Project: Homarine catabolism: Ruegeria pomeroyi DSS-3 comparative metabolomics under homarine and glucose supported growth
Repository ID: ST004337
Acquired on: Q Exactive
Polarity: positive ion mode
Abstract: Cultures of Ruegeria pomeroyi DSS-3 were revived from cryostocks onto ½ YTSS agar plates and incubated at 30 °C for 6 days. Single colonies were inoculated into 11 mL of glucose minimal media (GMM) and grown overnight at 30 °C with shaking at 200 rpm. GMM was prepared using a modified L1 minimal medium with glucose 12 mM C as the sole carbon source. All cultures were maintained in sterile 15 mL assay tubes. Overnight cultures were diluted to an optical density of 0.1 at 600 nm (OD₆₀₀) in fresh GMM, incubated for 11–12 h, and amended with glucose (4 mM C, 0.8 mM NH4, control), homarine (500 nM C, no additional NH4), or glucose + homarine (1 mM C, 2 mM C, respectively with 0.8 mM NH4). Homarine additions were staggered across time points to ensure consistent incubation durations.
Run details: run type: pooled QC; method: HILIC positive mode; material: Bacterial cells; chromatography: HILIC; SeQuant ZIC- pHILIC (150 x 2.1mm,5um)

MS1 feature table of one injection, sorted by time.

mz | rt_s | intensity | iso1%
102.0665 | 267 | 6.3e4 | -
115.0868 | 267 | 5.7e4 | -
99.0921 | 267 | 4.4e4 | -
117.0661 | 267 | 4.3e4 | -
176.1392 | 267 | 4.2e4 | -
127.0866 | 267 | 3.8e4 | -
76.0763 | 267 | 3.8e4 | -
124.0869 | 267 | 3.8e4 | -
113.1076 | 267 | 3.4e4 | -
100.0509 | 267 | 3.1e4 | -
140.0817 | 267 | 2.4e4 | -
128.0818 | 267 | 1.9e4 | -
145.0971 | 267 | 1.8e4 | -
640.3165 | 267 | 1.7e4 | -
107.9671 | 268 | 5.3e4 | -
135.0964 | 270 | 9.1e4 | -
162.0760 | 271 | 2.8e4 | -
134.0902 | 273 | 2.4e4 | -
89.0795 | 273 | 1.8e4 | -
181.1018 | 274 | 6.7e4 | -
139.0502 | 274 | 2.1e4 | -
115.0868 | 278 | 3.1e4 | -
69.0454 | 278 | 1.7e4 | -
135.0965 | 278 | 9.5e4 | -
405.1346 | 280 | 3.2e4 | -
81.0453 | 281 | 8.8e4 | 8
84.0643 | 281 | 7.4e4 | -
105.0450 | 281 | 3.9e4 | -
134.0964 | 281 | 1.7e4 | -
133.0634 | 282 | 1.8e4 | -
112.0620 | 282 | 2.4e4 | -
73.0767 | 282 | 4.6e4 | -
117.0660 | 282 | 2.2e4 | -
165.0735 | 283 | 2.6e4 | -
217.1065 | 285 | 2.7e4 | -
212.0782 | 287 | 3.6e4 | -
384.1561 | 288 | 2.6e4 | -
179.1258 | 289 | 2.0e4 | -
170.0595 | 290 | 2.3e4 | -
273.0889 | 291 | 8.1e4 | -
161.1072 | 293 | 1.1e5 | -
134.1175 | 293 | 3.0e4 | -
152.0705 | 294 | 5.2e4 | -
336.3257 | 294 | 2.3e4 | -
95.0244 | 294 | 9.8e4 | -
269.1010 | 296 | 6.7e4 | -
84.0642 | 297 | 6.8e4 | -
257.1128 | 297 | 2.2e4 | -
479.1917 | 297 | 1.9e4 | -
69.0454 | 297 | 1.8e4 | -
85.0514 | 298 | 2.0e4 | -
141.1133 | 300 | 6.2e4 | -
95.0244 | 301 | 9.4e4 | -
145.1415 | 301 | 2.1e4 | -
100.0761 | 302 | 1.2e5 | -
84.0643 | 302 | 7.6e4 | -
137.0588 | 303 | 3.1e4 | -
86.0606 | 304 | 1.4e5 | -
137.0650 | 305 | 8.6e4 | -
88.0762 | 307 | 9.6e4 | -
128.1310 | 307 | 4.4e4 | -
141.0468 | 309 | 2.8e4 | -
69.0454 | 309 | 2.0e4 | -
95.0244 | 314 | 9.4e4 | -
86.0606 | 316 | 1.4e5 | -
149.0596 | 317 | 1.9e4 | -
103.0546 | 321 | 6.9e4 | -
127.1248 | 323 | 3.6e4 | -
173.1301 | 324 | 2.6e4 | -
139.0977 | 327 | 3.3e4 | -
143.0834 | 329 | 6.0e4 | -
128.1310 | 329 | 1.3e5 | -
143.0833 | 330 | 9.6e4 | -
114.0664 | 330 | 3.7e4 | -
69.0454 | 331 | 2.0e4 | -
148.0968 | 332 | 2.1e4 | -
110.0603 | 332 | 3.6e4 | -
175.1398 | 333 | 2.3e4 | -
148.0968 | 334 | 2.0e4 | -
98.0905 | 334 | 2.9e4 | -
86.0605 | 335 | 1.4e5 | -
61.0404 | 335 | 9.4e4 | -
148.0967 | 335 | 2.5e4 | -
186.2215 | 336 | 1.9e4 | -
128.1310 | 338 | 1.1e5 | -
383.3991 | 338 | 1.8e4 | -
101.0713 | 338 | 1.2e5 | -
73.0767 | 338 | 5.8e4 | -
117.1024 | 338 | 1.8e4 | -
148.0968 | 338 | 3.3e4 | -
84.0579 | 339 | 2.1e4 | -
91.0547 | 339 | 2.8e4 | -
60.0581 | 339 | 3.1e4 | -
147.0915 | 340 | 1.4e5 | -
124.0870 | 340 | 2.3e4 | -
339.2639 | 340 | 5.0e4 | -
141.5098 | 340 | 2.0e4 | -
277.0946 | 340 | 1.9e4 | -
139.0501 | 341 | 2.3e4 | -
140.1433 | 341 | 6.6e4 | -
140.9852 | 341 | 3.0e4 | -
127.0728 | 342 | 3.7e4 | -
105.0450 | 342 | 3.7e4 | -
193.0946 | 342 | 1.9e4 | -
84.0643 | 342 | 7.4e4 | -
170.0595 | 342 | 2.8e4 | -
93.0451 | 343 | 2.3e4 | -
133.0635 | 344 | 2.1e4 | -
391.9603 | 344 | 2.0e4 | -
316.2843 | 344 | 1.7e4 | -
141.5098 | 344 | 2.6e4 | -
105.0427 | 344 | 1.9e4 | -
119.0685 | 344 | 2.4e4 | -
193.1336 | 344 | 2.1e4 | -
96.0765 | 344 | 1.9e4 | -
371.3261 | 345 | 2.0e4 | -
141.1620 | 346 | 5.2e4 | -
135.1016 | 346 | 1.7e4 | -
141.5100 | 346 | 3.2e4 | -
84.0578 | 346 | 2.0e4 | -
329.2794 | 346 | 2.1e4 | -
73.0766 | 346 | 1.3e5 | -
568.2959 | 346 | 1.0e5 | 28
85.0765 | 346 | 8.8e4 | -
98.0716 | 346 | 8.3e4 | -
103.0869 | 346 | 7.3e4 | -
97.0764 | 346 | 6.7e4 | -
75.0559 | 346 | 6.5e4 | -
126.1025 | 346 | 6.2e4 | -
111.0919 | 346 | 6.0e4 | -
102.0666 | 346 | 5.4e4 | -
69.0454 | 346 | 4.9e4 | -
80.0500 | 346 | 4.4e4 | -
89.0715 | 346 | 4.0e4 | -
117.0659 | 346 | 3.1e4 | -
124.0871 | 346 | 3.1e4 | -
99.0920 | 346 | 3.0e4 | -
117.1024 | 346 | 2.9e4 | -
76.0763 | 346 | 2.8e4 | -
139.0975 | 346 | 2.6e4 | -
125.0822 | 346 | 1.9e4 | -
86.0969 | 346 | 1.7e4 | -
140.9864 | 347 | 4.5e4 | -
95.0608 | 347 | 8.6e4 | -
60.0451 | 348 | 1.2e5 | -
79.0420 | 348 | 2.3e4 | -
104.0372 | 348 | 2.1e4 | -
182.0479 | 348 | 1.8e4 | -
474.8929 | 348 | 1.7e4 | -
93.0452 | 349 | 2.7e4 | -
119.0685 | 349 | 2.6e4 | -
537.1655 | 350 | 1.8e4 | -
145.9851 | 350 | 2.2e4 | -
137.1072 | 350 | 2.6e4 | -
400.8870 | 351 | 2.7e4 | -
119.0682 | 351 | 2.4e4 | -
179.1260 | 351 | 2.2e4 | -
78.0345 | 351 | 3.0e4 | -
171.1377 | 351 | 2.2e4 | -
234.1850 | 351 | 2.3e4 | -
147.0801 | 351 | 2.4e4 | -
91.0421 | 351 | 2.1e4 | -
141.5099 | 352 | 5.1e4 | -
91.0547 | 352 | 3.4e4 | -
277.0946 | 352 | 2.7e4 | -
76.0763 | 352 | 1.8e4 | -
180.1017 | 352 | 2.1e4 | -
80.0500 | 353 | 4.2e4 | -
133.0759 | 353 | 2.4e4 | -
96.0765 | 353 | 3.1e4 | -
243.2065 | 353 | 2.5e4 | -
158.1177 | 353 | 2.5e4 | -
125.0711 | 353 | 4.8e4 | -
119.0685 | 353 | 2.6e4 | -
60.0645 | 354 | 1.2e5 | -
141.1611 | 354 | 5.5e4 | -
140.9848 | 354 | 5.3e4 | -
80.0499 | 354 | 5.2e4 | -
151.1310 | 354 | 3.6e4 | -
96.0765 | 354 | 3.2e4 | -
60.0451 | 354 | 1.3e5 | -
226.9551 | 354 | 2.1e4 | -
79.0421 | 354 | 1.8e4 | -
229.1988 | 354 | 1.7e4 | -
78.0345 | 354 | 3.6e4 | -
250.9875 | 354 | 2.7e4 | -
179.1623 | 354 | 2.4e4 | -
313.1430 | 355 | 2.7e4 | -
127.0869 | 355 | 2.0e4 | -
244.2631 | 355 | 1.8e4 | -
137.1071 | 355 | 2.6e4 | -
112.1124 | 355 | 2.0e4 | -
316.1880 | 355 | 4.3e4 | -
232.1193 | 355 | 2.6e4 | -
141.1926 | 355 | 2.4e4 | -
198.1278 | 355 | 2.3e4 | -
228.2318 | 355 | 1.8e4 | -
342.2019 | 355 | 2.7e4 | -
241.1544 | 356 | 6.2e4 | -
73.0403 | 356 | 3.1e4 | -
86.0969 | 356 | 2.4e4 | -
141.5099 | 356 | 5.1e4 | -
105.0449 | 356 | 4.2e4 | -
137.0456 | 356 | 3.3e4 | -
259.1474 | 356 | 2.9e4 | -
163.0749 | 356 | 2.2e4 | -
107.0608 | 356 | 2.1e4 | -
79.0416 | 356 | 2.0e4 | -
182.0479 | 356 | 1.8e4 | -
175.1228 | 357 | 6.3e4 | -
88.1126 | 357 | 2.3e4 | -
142.1111 | 357 | 1.9e4 | -
140.9170 | 357 | 3.5e4 | -
244.2631 | 357 | 2.2e4 | -
145.9850 | 357 | 2.2e4 | -
73.0767 | 357 | 2.3e4 | -
99.0938 | 357 | 1.9e4 | -
80.0500 | 357 | 5.1e4 | -
136.0219 | 357 | 2.2e4 | -
141.0002 | 358 | 5.0e4 | -
232.1194 | 358 | 2.2e4 | -
226.1799 | 358 | 3.4e4 | -
107.0706 | 358 | 3.0e4 | -
384.3580 | 358 | 2.7e4 | -
104.0372 | 358 | 2.4e4 | -
112.0759 | 358 | 1.8e4 | -
158.1178 | 359 | 2.3e4 | -
95.0860 | 359 | 2.2e4 | -
141.5092 | 359 | 6.9e4 | -
120.0810 | 359 | 6.2e4 | -
212.1433 | 359 | 3.5e4 | -
171.0844 | 359 | 3.2e4 | -
141.1970 | 359 | 2.4e4 | -
97.0511 | 359 | 2.2e4 | -
78.0345 | 359 | 4.6e4 | -
79.0412 | 359 | 2.6e4 | -
66.0345 | 359 | 2.5e4 | -
141.1935 | 359 | 2.0e4 | -
140.9869 | 359 | 4.2e4 | -
141.2288 | 359 | 2.9e4 | -
141.1618 | 360 | 9.6e4 | -
235.0802 | 360 | 2.1e4 | -
536.1648 | 360 | 3.0e4 | -
243.2067 | 360 | 2.0e4 | -
82.0531 | 360 | 3.7e4 | -
119.0679 | 360 | 3.3e4 | -
198.1851 | 360 | 3.1e4 | -
125.0820 | 360 | 2.3e4 | -
112.1124 | 360 | 1.9e4 | -
220.1331 | 361 | 5.6e4 | -
137.1155 | 361 | 4.8e4 | -
140.1435 | 361 | 3.9e4 | -
75.1004 | 361 | 3.8e4 | -
123.8798 | 361 | 2.2e4 | -
93.0219 | 361 | 2.6e4 | -
313.1753 | 361 | 3.0e4 | -
104.0372 | 361 | 2.7e4 | -
99.0939 | 361 | 2.4e4 | -
492.3234 | 362 | 4.7e4 | -
343.2951 | 362 | 3.9e4 | -
97.0511 | 362 | 2.9e4 | -
91.0421 | 362 | 2.4e4 | -
96.0812 | 362 | 1.7e4 | -
109.1014 | 362 | 1.7e4 | -
298.1143 | 362 | 3.7e4 | -
90.0554 | 362 | 3.4e4 | -
60.0645 | 362 | 1.4e5 | -
158.1177 | 362 | 3.6e4 | -
104.1073 | 362 | 3.5e4 | -
336.3259 | 362 | 2.8e4 | -
179.1624 | 362 | 2.6e4 | -
474.8926 | 362 | 1.9e4 | -
64.0165 | 362 | 7.3e4 | -
144.0867 | 362 | 6.1e4 | -
226.9520 | 362 | 3.1e4 | -
67.0423 | 362 | 2.8e4 | -
142.1112 | 362 | 2.8e4 | -
537.1657 | 362 | 2.0e4 | -
141.0422 | 363 | 7.1e4 | -
140.9856 | 363 | 5.5e4 | -
119.0684 | 363 | 3.8e4 | -
79.0423 | 363 | 3.4e4 | -
315.3001 | 363 | 3.1e4 | -
140.9171 | 363 | 2.3e4 | -
111.0920 | 363 | 2.0e4 | -
201.1364 | 363 | 7.0e4 | -
93.0452 | 363 | 2.2e4 | -
144.0809 | 363 | 5.4e4 | -
88.1126 | 363 | 2.6e4 | -
100.0398 | 363 | 1.8e4 | -
84.0643 | 363 | 8.5e4 | -
80.0500 | 363 | 5.0e4 | -
281.1401 | 363 | 4.1e4 | -
196.1080 | 364 | 5.7e4 | -
78.0345 | 364 | 5.3e4 | -
105.0449 | 364 | 4.2e4 | -
124.0871 | 364 | 3.3e4 | -
120.0668 | 364 | 3.2e4 | -
66.0345 | 364 | 2.9e4 | -
151.0968 | 364 | 3.5e4 | -
148.1121 | 364 | 2.9e4 | -
119.0604 | 364 | 9.8e4 | -
282.1460 | 364 | 2.8e4 | -
141.6405 | 364 | 2.4e4 | -
96.0448 | 364 | 8.5e4 | -
226.1588 | 364 | 3.1e4 | -
91.0421 | 364 | 2.4e4 | -
88.0511 | 364 | 2.1e4 | -
65.0265 | 364 | 2.0e4 | -
163.0557 | 365 | 7.9e4 | -
130.0862 | 365 | 2.6e4 | -
78.0344 | 365 | 3.8e4 | -
190.0497 | 365 | 3.7e4 | -
120.0664 | 365 | 2.7e4 | -
226.9530 | 365 | 2.7e4 | -
140.6393 | 365 | 7.7e4 | -
141.5098 | 365 | 7.2e4 | -
105.0444 | 365 | 4.0e4 | -
152.0568 | 365 | 3.6e4 | -
568.2957 | 366 | 1.1e5 | -
60.0582 | 366 | 5.2e4 | -
103.0869 | 366 | 4.7e4 | -
78.0345 | 366 | 4.7e4 | -
85.0766 | 366 | 4.2e4 | -
99.0939 | 366 | 2.4e4 | -
244.2631 | 366 | 2.3e4 | -
62.9825 | 366 | 1.9e4 | -
120.0668 | 366 | 3.8e4 | -
93.0452 | 366 | 3.6e4 | -
123.8820 | 367 | 2.5e4 | -
140.9848 | 367 | 2.5e4 | -
89.0350 | 367 | 2.2e4 | -
95.0696 | 367 | 1.9e4 | -
123.8371 | 367 | 2.4e4 | -
98.0877 | 368 | 5.8e4 | -
96.0766 | 368 | 5.0e4 | -
116.1072 | 368 | 4.4e4 | -
261.1208 | 368 | 1.1e5 | -
226.1798 | 368 | 3.0e4 | -
119.0683 | 368 | 2.8e4 | -
139.1233 | 368 | 2.7e4 | -
493.3265 | 368 | 1.9e4 | -
319.0542 | 368 | 1.9e4 | -
94.0656 | 368 | 4.7e4 | -
198.1487 | 368 | 3.3e4 | -
120.0668 | 368 | 2.9e4 | -
95.0244 | 369 | 1.1e5 | -
67.0423 | 369 | 2.4e4 | -
107.0706 | 369 | 2.5e4 | -
329.2795 | 369 | 2.0e4 | -
105.0449 | 369 | 3.9e4 | -
342.2019 | 369 | 2.7e4 | -
226.9558 | 369 | 2.5e4 | -
179.1623 | 369 | 2.2e4 | -
288.2893 | 369 | 2.1e4 | -
243.2066 | 369 | 2.1e4 | -
141.5099 | 369 | 5.6e4 | -
391.9602 | 369 | 2.4e4 | -
91.0421 | 369 | 1.9e4 | -
336.3258 | 370 | 2.2e4 | -
84.0576 | 370 | 1.7e4 | -
74.0607 | 370 | 4.6e4 | -
158.1176 | 370 | 3.9e4 | -
256.1652 | 370 | 2.9e4 | -
313.1752 | 370 | 2.1e4 | -
113.0791 | 370 | 2.0e4 | -
147.0802 | 370 | 2.8e4 | -
208.1693 | 370 | 2.4e4 | -
109.1014 | 370 | 1.9e4 | -
141.0425 | 370 | 5.2e4 | -
95.0859 | 370 | 2.2e4 | -
142.0486 | 370 | 2.1e4 | -
192.1746 | 371 | 2.0e4 | -
81.0453 | 372 | 9.6e4 | -
244.2632 | 372 | 2.3e4 | -
128.1071 | 372 | 1.8e4 | -
140.9846 | 372 | 4.1e4 | -
119.0685 | 372 | 3.0e4 | -
148.0966 | 372 | 2.7e4 | -
112.0759 | 372 | 2.2e4 | -
105.0742 | 372 | 9.0e4 | -
229.1990 | 373 | 2.1e4 | -
141.5101 | 373 | 3.9e4 | -
152.0567 | 373 | 2.2e4 | -
234.1850 | 373 | 1.9e4 | -
60.0652 | 374 | 7.4e4 | -
156.1383 | 374 | 1.8e4 | -
139.0501 | 374 | 2.4e4 | -
256.2633 | 374 | 2.4e4 | -
336.3257 | 374 | 2.2e4 | -
228.2319 | 374 | 1.8e4 | -
104.0372 | 374 | 1.8e4 | -
151.0965 | 375 | 2.7e4 | -
391.9602 | 375 | 1.8e4 | -
80.0500 | 375 | 3.8e4 | -
141.1619 | 376 | 2.6e4 | -
87.0922 | 376 | 1.2e5 | -
140.9852 | 376 | 2.0e4 | -
138.0661 | 377 | 2.4e4 | -
262.1242 | 377 | 1.8e4 | -
